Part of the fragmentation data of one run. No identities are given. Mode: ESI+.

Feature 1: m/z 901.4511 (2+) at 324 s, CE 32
130.051: 6 / 141.102: 6
147.076: 10 / 169.098: 5
186.124: 34 / 192.102: 7
210.113: 9 / 214.119: 17
228.124: 5 / 239.151: 5
762.873: 4 / 820.424: 18
820.935: 11 / 821.426: 5
841.426: 20 / 841.931: 13
842.439: 7 / 847.420: 5
853.431: 20 / 853.925: 13
859.431: 17 / 859.942: 12
860.414: 5 / 865.434: 9
865.924: 8 / 874.426: 38
874.928: 33 / 875.427: 12
883.433: 24 / 883.934: 22
884.430: 9 / 892.439: 100
892.938: 72 / 893.438: 25
941.468: 5 / 1078.500: 5

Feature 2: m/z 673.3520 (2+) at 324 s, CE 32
101.071: 6 / 106.049: 3
110.072: 11 / 129.102: 42
130.050: 8 / 131.081: 15
147.077: 9 / 181.060: 3
185.165: 5 / 186.123: 14
199.071: 3 / 214.118: 4
217.081: 4 / 231.097: 3
234.107: 9 / 240.135: 5
242.112: 11 / 257.161: 3
343.161: 3 / 419.224: 4
490.260: 7 / 536.332: 7
576.315: 3 / 578.320: 5
578.814: 3 / 589.315: 4
633.832: 3 / 636.345: 5
636.846: 3 / 642.343: 7
642.846: 3 / 651.358: 100
651.858: 57 / 655.366: 4
695.371: 2 / 702.404: 2

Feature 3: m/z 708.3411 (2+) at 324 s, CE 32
101.071: 4 / 113.071: 2
128.070: 3 / 129.102: 10
216.099: 3 / 239.150: 4
240.136: 3 / 242.113: 6
245.127: 2 / 252.139: 2
270.107: 9 / 327.129: 15
328.123: 5 / 337.152: 3
355.164: 4 / 363.167: 4
381.181: 5 / 390.212: 3
477.240: 6 / 552.286: 4
552.792: 3 / 576.312: 12
577.307: 2 / 677.839: 5
678.330: 9 / 678.833: 4
684.080: 3 / 686.847: 100
687.343: 85 / 687.838: 31
691.333: 10 / 692.324: 2
819.431: 7 / 930.442: 3
947.495: 8 / 948.476: 3

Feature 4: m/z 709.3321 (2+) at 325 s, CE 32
101.071: 5 / 110.097: 2
128.070: 3 / 129.103: 11
187.109: 2 / 216.099: 4
226.120: 3 / 239.148: 3
240.135: 4 / 242.114: 6
270.109: 8 / 327.130: 14
328.121: 4 / 337.153: 3
355.166: 4 / 363.165: 3
381.179: 5 / 390.210: 2
426.210: 2 / 477.241: 7
552.297: 7 / 552.798: 3
576.310: 11 / 677.838: 5
678.341: 9 / 678.835: 5
686.847: 100 / 687.342: 89
687.839: 31 / 691.338: 11
692.335: 3 / 709.331: 8
819.433: 7 / 930.465: 3
947.496: 7 / 948.506: 3

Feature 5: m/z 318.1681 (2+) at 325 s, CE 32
81.564: 62 / 84.081: 89
87.657: 57 / 89.032: 64
93.850: 59 / 110.071: 100
132.335: 60 / 177.776: 60

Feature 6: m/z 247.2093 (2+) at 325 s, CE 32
58.066: 21 / 84.081: 23
85.029: 32 / 86.032: 11
105.035: 9 / 112.112: 33
118.819: 8 / 119.009: 8
130.113: 9 / 131.367: 7
144.107: 12 / 184.912: 9
188.654: 16 / 232.926: 9
238.695: 100 / 239.199: 30
308.949: 9 / 365.279: 20

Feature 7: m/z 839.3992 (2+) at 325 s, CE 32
129.103: 3 / 138.055: 4
141.103: 2 / 168.067: 2
169.097: 2 / 185.165: 4
186.124: 7 / 214.119: 3
239.152: 2 / 351.135: 2
610.787: 2 / 611.279: 2
625.796: 3 / 626.291: 2
679.300: 2 / 683.392: 2
766.356: 2 / 769.355: 2
806.374: 2 / 807.386: 2
815.373: 2 / 815.883: 3
816.375: 2 / 821.879: 2
822.381: 2 / 824.389: 4
824.887: 3 / 825.398: 5
825.740: 3 / 830.388: 10
830.885: 13 / 831.385: 6
834.073: 2 / 834.403: 4
834.742: 2 / 839.391: 100

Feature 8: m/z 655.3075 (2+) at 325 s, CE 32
101.071: 2 / 110.071: 44
120.081: 4 / 129.102: 7
156.077: 5 / 166.061: 4
207.124: 11 / 231.114: 4
235.119: 9 / 249.098: 2
273.128: 3 / 301.130: 3
305.136: 2 / 319.140: 10
465.225: 6 / 493.221: 6
504.227: 3 / 526.260: 6
526.757: 2 / 550.245: 2
550.774: 4 / 551.272: 3
564.772: 10 / 565.272: 6
573.776: 6 / 574.273: 3
608.327: 3 / 632.304: 3
636.323: 3 / 646.304: 4
646.804: 5 / 650.004: 8
655.308: 100 / 755.868: 9
817.396: 5 / 991.471: 3

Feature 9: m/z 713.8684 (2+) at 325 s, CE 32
110.071: 25 / 129.102: 27
130.050: 8 / 140.070: 5
147.077: 11 / 168.065: 3
185.091: 4 / 203.102: 15
215.140: 4 / 225.093: 4
226.118: 4 / 231.097: 15
239.153: 4 / 243.137: 4
260.161: 4 / 360.139: 6
419.217: 4 / 477.243: 5
486.271: 4 / 514.264: 4
524.784: 7 / 533.788: 8
584.293: 8 / 606.822: 24
607.319: 9 / 631.831: 6
640.832: 11 / 641.332: 4
665.340: 4 / 705.356: 4
708.354: 8 / 713.868: 100
728.353: 3 / 784.900: 6
834.429: 5 / 955.488: 4

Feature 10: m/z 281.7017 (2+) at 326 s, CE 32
72.081: 22 / 73.047: 3
85.029: 15 / 86.032: 6
105.034: 49 / 106.037: 32
110.073: 3 / 144.101: 3
174.024: 8 / 192.034: 29
206.041: 4 / 207.991: 4
210.045: 10 / 218.015: 7
222.082: 3 / 224.051: 11
236.024: 57 / 236.077: 3
250.186: 22 / 250.689: 7
253.983: 3 / 254.038: 32
263.991: 5 / 265.023: 6
266.021: 3 / 266.998: 6
268.043: 8 / 273.188: 9
281.706: 8 / 284.031: 4
299.062: 100 / 299.139: 3
300.062: 31 / 336.256: 11
467.358: 3 / 491.321: 6

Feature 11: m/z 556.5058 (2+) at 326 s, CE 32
84.044: 37 / 84.081: 43
86.096: 55 / 101.071: 23
110.072: 100 / 129.102: 56
130.050: 36 / 143.118: 33
147.077: 42 / 171.112: 15
173.129: 15 / 183.113: 10
186.125: 14 / 187.146: 13
201.124: 19 / 209.094: 15
225.096: 11 / 226.120: 18
296.201: 10 / 499.927: 12
500.257: 12 / 523.604: 16
523.937: 12 / 549.591: 10
549.922: 11 / 550.631: 9
550.952: 28 / 551.276: 16
584.598: 67 / 584.930: 45
585.263: 24 / 628.315: 13
749.384: 19 / 749.868: 10
761.406: 18 / 761.896: 12

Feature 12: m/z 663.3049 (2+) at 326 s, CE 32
101.071: 25 / 102.055: 12
110.071: 100 / 111.074: 7
129.066: 9 / 129.102: 39
130.050: 14 / 140.072: 10
147.076: 13 / 156.077: 7
176.118: 8 / 185.093: 8
185.165: 48 / 186.168: 11
195.084: 12 / 207.126: 9
209.093: 8 / 213.160: 15
231.101: 10 / 235.121: 8
249.098: 8 / 319.143: 11
493.222: 9 / 572.771: 8
654.313: 9 / 657.337: 10
658.000: 8 / 757.374: 7
763.377: 7 / 766.058: 9
788.384: 7 / 794.398: 12
800.390: 14 / 800.724: 9
806.067: 10 / 806.397: 11

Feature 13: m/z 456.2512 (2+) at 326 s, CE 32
70.065: 25 / 72.081: 31
83.061: 12 / 84.045: 33
84.081: 36 / 86.097: 50
101.072: 18 / 110.072: 100
120.082: 26 / 129.103: 32
136.076: 14 / 158.092: 15
201.124: 99 / 258.874: 12
450.532: 16 / 456.251: 88

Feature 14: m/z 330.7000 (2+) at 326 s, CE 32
72.080: 64 / 86.096: 62
90.054: 48 / 98.984: 59
106.050: 100 / 116.070: 57
129.102: 58 / 182.046: 45
187.143: 58 / 197.128: 58
224.995: 44 / 560.326: 43

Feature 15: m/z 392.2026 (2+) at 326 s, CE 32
55.600: 12 / 64.066: 12
71.085: 12 / 72.081: 15
84.044: 41 / 84.080: 24
86.096: 37 / 88.040: 19
90.022: 10 / 101.071: 30
101.602: 11 / 110.072: 100
129.102: 23 / 136.075: 41
145.061: 15 / 149.023: 33
150.027: 13 / 156.076: 67
161.774: 12 / 201.123: 32
204.917: 11 / 251.155: 12
362.524: 24 / 362.860: 18
460.471: 11 / 686.202: 14

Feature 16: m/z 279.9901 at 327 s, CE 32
53.039: 2 / 85.028: 10
91.054: 1 / 105.034: 100
134.060: 2 / 149.023: 2
162.055: 4 / 166.980: 1
182.975: 1 / 192.011: 1
205.989: 2 / 209.985: 1
221.082: 1 / 224.000: 2
233.986: 1 / 236.000: 2
251.995: 2 / 261.977: 1
279.991: 6

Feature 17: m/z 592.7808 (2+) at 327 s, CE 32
84.044: 4 / 84.081: 4
86.097: 7 / 110.071: 49
127.087: 6 / 129.102: 5
130.050: 3 / 142.086: 8
156.077: 3 / 169.098: 4
186.123: 3 / 187.108: 56
188.111: 3 / 215.103: 20
225.096: 5 / 239.150: 5
243.107: 5 / 378.685: 5
485.732: 7 / 486.259: 6
514.263: 4 / 526.262: 5
535.266: 3 / 540.260: 10
540.757: 4 / 549.264: 3
583.776: 12 / 584.271: 7
592.783: 100 / 751.374: 4
751.708: 3 / 756.362: 9
871.390: 7 / 942.461: 7
943.448: 3 / 970.465: 6

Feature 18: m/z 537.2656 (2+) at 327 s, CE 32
84.044: 66 / 84.081: 24
86.097: 67 / 101.071: 26
102.055: 12 / 110.072: 100
112.088: 7 / 129.102: 29
130.050: 17 / 136.077: 10
147.076: 22 / 185.166: 8
197.103: 8 / 201.126: 7
203.104: 11 / 225.100: 11
231.097: 8 / 284.138: 8
385.670: 8 / 510.261: 8
511.254: 12 / 515.264: 22
515.512: 26 / 515.759: 12
526.264: 31 / 526.518: 22
526.774: 13 / 537.274: 18
553.777: 16 / 554.280: 14
610.320: 19 / 610.819: 18
637.994: 9 / 658.986: 12
659.344: 10 / 666.852: 8

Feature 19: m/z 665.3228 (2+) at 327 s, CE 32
101.071: 21 / 102.054: 12
110.071: 36 / 129.102: 30
140.070: 10 / 168.066: 7
185.092: 8 / 185.165: 16
203.102: 29 / 215.139: 8
216.098: 7 / 226.119: 9
231.098: 24 / 259.089: 7
262.150: 10 / 337.151: 9
355.163: 7 / 360.139: 8
390.208: 13 / 477.240: 44
478.240: 11 / 575.756: 6
576.304: 22 / 621.293: 8
639.292: 6 / 642.321: 7
656.320: 15 / 656.829: 18
665.327: 100 / 691.336: 37
692.328: 11 / 711.856: 8
712.358: 9 / 736.324: 7
761.391: 8 / 761.891: 7

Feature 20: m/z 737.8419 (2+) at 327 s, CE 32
110.072: 12 / 128.072: 3
129.102: 10 / 138.055: 2
156.077: 3 / 185.093: 21
187.108: 2 / 213.087: 8
216.097: 3 / 226.120: 3
239.151: 3 / 240.135: 3
245.124: 2 / 328.115: 6
355.165: 3 / 385.133: 11
390.212: 2 / 456.209: 4
477.235: 6 / 552.289: 6
552.791: 3 / 576.309: 8
577.318: 2 / 609.804: 4
691.335: 8 / 692.367: 3
706.841: 3 / 715.851: 100
716.343: 66 / 716.828: 25
819.428: 6 / 861.486: 2
861.801: 4 / 930.459: 3
947.496: 9 / 948.478: 4

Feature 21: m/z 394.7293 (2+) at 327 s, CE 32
55.055: 7 / 72.081: 100
83.061: 7 / 84.045: 18
84.081: 18 / 86.096: 29
88.039: 5 / 90.055: 26
101.071: 11 / 102.055: 8
110.072: 26 / 129.102: 55
140.070: 13 / 142.086: 7
184.108: 10 / 185.092: 7
187.108: 42 / 189.124: 12
212.103: 10 / 215.103: 7
240.134: 15 / 277.670: 5
282.661: 10 / 327.202: 33
327.703: 12 / 341.204: 9
369.678: 6 / 378.686: 18
385.724: 47 / 386.225: 20
436.198: 6 / 469.236: 5
470.234: 6 / 485.736: 20
565.299: 8 / 583.310: 18

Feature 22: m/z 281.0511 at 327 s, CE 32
73.047: 9 / 85.028: 4
86.033: 4 / 91.055: 3
105.034: 93 / 106.037: 100
163.059: 4 / 192.035: 5
215.801: 6 / 236.024: 11
248.975: 4 / 254.038: 7
262.985: 5 / 265.021: 12
266.931: 7 / 267.001: 15

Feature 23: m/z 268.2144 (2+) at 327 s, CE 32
51.243: 2 / 56.965: 3
64.861: 2 / 105.033: 5
112.112: 4 / 113.233: 2
123.914: 2 / 174.023: 12
192.033: 49 / 206.042: 2
209.655: 3 / 210.040: 18
218.014: 15 / 224.049: 8
236.023: 100 / 236.078: 4
237.025: 4 / 240.015: 2
254.034: 60 / 259.702: 4
263.992: 3 / 268.212: 4
468.122: 3

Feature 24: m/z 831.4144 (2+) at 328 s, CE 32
136.078: 6 / 138.055: 7
167.457: 6 / 201.122: 6
217.102: 5 / 334.560: 5
450.202: 7 / 670.271: 6
692.923: 5 / 786.078: 7
786.416: 8 / 814.392: 8
822.895: 12 / 823.426: 9
826.100: 11 / 831.403: 100

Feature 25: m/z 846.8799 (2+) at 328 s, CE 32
121.029: 8 / 126.055: 21
138.055: 100 / 144.066: 8
168.066: 43 / 185.166: 14
186.076: 16 / 204.086: 52
205.091: 6 / 213.160: 6
274.093: 22 / 292.101: 6
366.139: 36 / 369.134: 8
397.138: 6 / 625.274: 6
645.292: 7 / 646.305: 7
797.730: 7 / 798.050: 13
798.373: 6 / 808.407: 6
812.389: 6 / 818.380: 6
828.361: 12 / 829.373: 8
831.721: 11 / 832.060: 11
832.721: 36 / 833.061: 31
840.388: 13 / 840.740: 12
841.386: 11 / 841.732: 13
842.061: 6 / 1251.596: 8

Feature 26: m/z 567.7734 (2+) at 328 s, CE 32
84.044: 10 / 84.081: 3
86.097: 5 / 101.071: 3
102.055: 7 / 110.072: 7
125.071: 5 / 129.067: 3
129.102: 5 / 130.051: 3
140.071: 4 / 143.082: 4
147.077: 4 / 155.081: 3
171.077: 3 / 173.092: 8
175.118: 3 / 183.077: 4
201.087: 4 / 231.097: 3
474.231: 12 / 474.729: 4
480.230: 3 / 489.240: 14
489.743: 5 / 530.774: 24
531.274: 11 / 536.774: 3
545.778: 100 / 546.280: 45
559.031: 3 / 563.287: 10
563.536: 15 / 563.785: 7
567.778: 6 / 873.450: 3

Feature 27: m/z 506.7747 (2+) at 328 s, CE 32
74.060: 6 / 84.081: 8
86.096: 34 / 87.055: 11
88.039: 11 / 110.071: 61
120.066: 8 / 129.102: 21
141.102: 8 / 156.102: 8
158.093: 6 / 183.113: 8
186.088: 6 / 201.123: 100
202.126: 7 / 203.102: 6
221.112: 6 / 229.118: 18
248.151: 5 / 251.150: 8
266.161: 18 / 322.187: 4
343.161: 9 / 349.207: 9
392.720: 9 / 414.198: 7
447.245: 10 / 449.264: 5
486.266: 9 / 497.771: 10
498.266: 8 / 506.775: 80
564.322: 4 / 599.350: 4
670.393: 5 / 784.429: 7

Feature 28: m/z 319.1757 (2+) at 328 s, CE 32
84.044: 11 / 85.029: 8
110.072: 17 / 130.051: 10
156.078: 7 / 159.117: 2
190.640: 3 / 202.874: 2
204.637: 5 / 218.161: 7
218.663: 2 / 218.869: 3
232.156: 7 / 232.660: 4
241.164: 3 / 244.045: 2
246.154: 22 / 246.654: 8
255.157: 7 / 255.660: 2
269.159: 9 / 278.163: 2
287.168: 15 / 287.666: 6
292.162: 5 / 296.173: 46
296.675: 16 / 304.153: 2
310.170: 12 / 310.671: 5
319.176: 100 / 352.251: 3
380.267: 2 / 426.275: 2
454.271: 3 / 482.277: 3

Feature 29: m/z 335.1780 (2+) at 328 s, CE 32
91.054: 2 / 95.049: 2
107.049: 11 / 109.064: 2
110.071: 19 / 119.049: 15
121.066: 2 / 123.044: 26
147.044: 18 / 156.077: 4
160.088: 2 / 165.055: 21
220.135: 3 / 230.155: 2
238.156: 2 / 271.160: 3
280.168: 13 / 280.666: 5
289.172: 15 / 289.672: 4
303.171: 17 / 303.669: 8
312.175: 63 / 312.677: 22
313.182: 4 / 326.173: 11
326.675: 5 / 332.222: 7
335.180: 100 / 350.232: 15
351.235: 3 / 364.256: 2
441.288: 2 / 459.297: 3
505.304: 3 / 514.285: 2

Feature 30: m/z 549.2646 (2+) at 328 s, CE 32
84.044: 3 / 88.039: 2
110.071: 33 / 112.087: 3
127.087: 9 / 142.086: 12
156.077: 35 / 169.098: 6
187.108: 87 / 188.111: 5
215.103: 30 / 239.151: 7
241.127: 3 / 249.097: 3
267.106: 4 / 285.120: 3
335.169: 9 / 416.174: 2
442.217: 16 / 442.718: 5
486.267: 3 / 491.755: 4
514.263: 3 / 532.274: 9
540.262: 3 / 549.265: 100
570.261: 3 / 647.305: 4
669.333: 16 / 670.330: 3
746.375: 3 / 784.361: 15
785.364: 5 / 883.427: 11
884.431: 4 / 942.457: 5

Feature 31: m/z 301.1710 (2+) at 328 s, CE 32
70.065: 100 / 71.069: 4
98.059: 3 / 116.071: 8
126.055: 10 / 132.589: 16
137.046: 4 / 158.118: 5
167.116: 6 / 181.115: 15
181.617: 5 / 195.113: 28
213.122: 5 / 283.049: 14
285.031: 5 / 291.681: 4
292.168: 12 / 302.815: 4
303.058: 10 / 361.222: 5
389.222: 24 / 390.222: 5
434.879: 3

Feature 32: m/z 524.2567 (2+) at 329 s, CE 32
74.060: 11 / 83.060: 6
84.044: 46 / 84.081: 34
86.097: 45 / 101.071: 19
102.055: 19 / 110.071: 73
129.066: 6 / 129.102: 29
130.050: 13 / 140.070: 5
147.076: 11 / 173.092: 6
185.166: 15 / 187.143: 12
195.085: 8 / 201.123: 9
203.103: 6 / 226.118: 6
416.245: 9 / 430.710: 11
445.723: 16 / 446.220: 6
487.260: 23 / 487.767: 12
502.262: 100 / 502.428: 6
502.764: 36 / 519.760: 5
520.002: 9 / 520.257: 9
524.258: 24 / 583.023: 8
583.287: 10 / 627.306: 6

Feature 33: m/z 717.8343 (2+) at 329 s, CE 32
101.071: 4 / 110.071: 96
111.075: 4 / 125.072: 5
129.102: 23 / 130.050: 11
136.076: 18 / 147.077: 8
173.091: 4 / 192.090: 5
209.140: 7 / 234.110: 7
237.126: 10 / 266.163: 4
301.129: 5 / 372.718: 4
402.175: 6 / 430.102: 5
680.841: 14 / 681.330: 6
687.322: 4 / 692.385: 4
695.841: 100 / 696.332: 41
702.313: 3 / 705.327: 4
708.297: 3 / 708.507: 6
708.730: 7 / 709.133: 5
715.321: 4 / 782.619: 5
782.880: 3 / 783.128: 4
796.095: 4 / 796.625: 4

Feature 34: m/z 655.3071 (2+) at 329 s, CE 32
101.071: 5 / 110.071: 100
111.075: 5 / 129.103: 31
136.076: 5 / 141.103: 6
156.103: 5 / 158.093: 7
183.114: 6 / 185.164: 10
186.088: 7 / 201.124: 58
202.127: 7 / 213.160: 6
223.157: 7 / 229.119: 12
251.151: 6 / 266.163: 8
343.161: 10 / 414.205: 7
578.647: 5 / 578.992: 6
616.342: 5 / 648.692: 8
649.019: 15 / 649.351: 16
649.674: 5 / 650.358: 5
718.404: 10 / 718.904: 8
774.931: 5 / 775.420: 5
840.435: 8 / 867.486: 9
867.969: 6 / 1170.604: 5

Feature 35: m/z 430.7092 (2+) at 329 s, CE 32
70.065: 11 / 72.081: 10
84.044: 25 / 84.081: 13
86.096: 20 / 88.039: 14
101.071: 6 / 102.055: 13
110.072: 68 / 112.087: 8
129.102: 14 / 133.061: 6
156.077: 26 / 201.126: 9
222.655: 11 / 223.154: 8
230.634: 13 / 231.138: 7
286.643: 7 / 287.177: 38
287.676: 10 / 295.156: 19
295.655: 6 / 299.521: 5
308.167: 13 / 342.693: 7
343.184: 11 / 351.698: 100
352.203: 25 / 364.706: 74
365.209: 18 / 399.707: 12
424.894: 8 / 470.242: 13
611.270: 15 / 678.349: 11

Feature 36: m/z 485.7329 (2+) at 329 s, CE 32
70.065: 15 / 72.081: 25
81.910: 8 / 84.044: 31
84.081: 32 / 86.096: 31
101.071: 16 / 110.072: 100
129.103: 39 / 161.465: 10
201.125: 13 / 216.903: 10
266.164: 17 / 469.164: 12
485.737: 16

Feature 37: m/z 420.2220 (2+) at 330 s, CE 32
60.045: 20 / 84.044: 59
86.097: 43 / 87.055: 17
101.071: 32 / 105.066: 10
110.071: 82 / 115.050: 16
129.066: 17 / 132.103: 19
156.077: 100 / 197.128: 14
198.089: 10 / 201.097: 8
202.083: 8 / 216.096: 12
223.155: 24 / 240.098: 9
242.150: 11 / 243.134: 16
251.150: 30 / 269.161: 20
281.640: 13 / 331.171: 12
354.191: 10 / 354.688: 12
363.200: 9 / 365.198: 8
382.242: 9 / 394.192: 8
402.704: 9 / 411.218: 11
452.225: 12 / 493.277: 8
510.303: 12 / 580.280: 10

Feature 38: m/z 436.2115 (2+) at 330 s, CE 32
72.081: 100 / 84.045: 20
84.081: 18 / 88.039: 6
101.071: 14 / 110.072: 11
118.086: 20 / 129.102: 62
139.050: 16 / 157.097: 5
167.046: 12 / 181.061: 6
187.108: 5 / 209.056: 56
220.070: 4 / 222.124: 7
226.119: 6 / 227.066: 55
233.114: 7 / 239.151: 20
240.134: 23 / 257.161: 6
284.088: 22 / 294.671: 4
319.141: 9 / 337.151: 23
355.161: 29 / 361.208: 18
372.190: 8 / 383.156: 10
436.207: 6 / 471.256: 11
472.244: 14 / 489.268: 16
645.359: 6 / 754.343: 9

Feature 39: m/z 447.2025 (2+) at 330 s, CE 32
72.081: 33 / 84.045: 6
84.081: 6 / 86.096: 4
101.071: 5 / 110.072: 5
118.086: 4 / 129.102: 12
139.050: 3 / 187.108: 2
201.124: 2 / 209.055: 8
227.067: 8 / 233.111: 2
239.152: 4 / 240.134: 5
255.095: 2 / 284.086: 5
337.151: 3 / 355.161: 7
361.208: 3 / 383.154: 5
388.662: 2 / 397.668: 13
398.172: 3 / 424.199: 2
438.189: 3 / 438.692: 2
447.202: 100 / 511.239: 2
550.232: 3 / 661.293: 4
667.338: 2 / 754.330: 3
794.334: 5 / 871.409: 3

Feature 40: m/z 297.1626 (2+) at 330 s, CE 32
73.047: 3 / 84.044: 1
91.057: 1 / 110.071: 1
130.050: 1 / 191.629: 5
219.148: 1 / 225.042: 2
233.146: 1 / 265.020: 5
266.991: 3 / 274.160: 9
274.661: 2 / 281.051: 20
283.030: 19 / 285.045: 2
297.162: 8 / 299.062: 100
300.063: 3

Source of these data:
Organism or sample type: Homo sapiens
Mass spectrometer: Thermo Q Exactive HF-X Orbitrap
Preparation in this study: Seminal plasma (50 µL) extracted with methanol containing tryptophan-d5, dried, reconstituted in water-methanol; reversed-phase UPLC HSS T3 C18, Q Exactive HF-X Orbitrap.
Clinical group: low semen quality
Birth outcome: Live birth
Material: seminal plasma
Run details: chromatography: Reversed phase; Acquity UPLC HSS T3 C18 (100 x 2.1mm, 1.8um)
Dataset: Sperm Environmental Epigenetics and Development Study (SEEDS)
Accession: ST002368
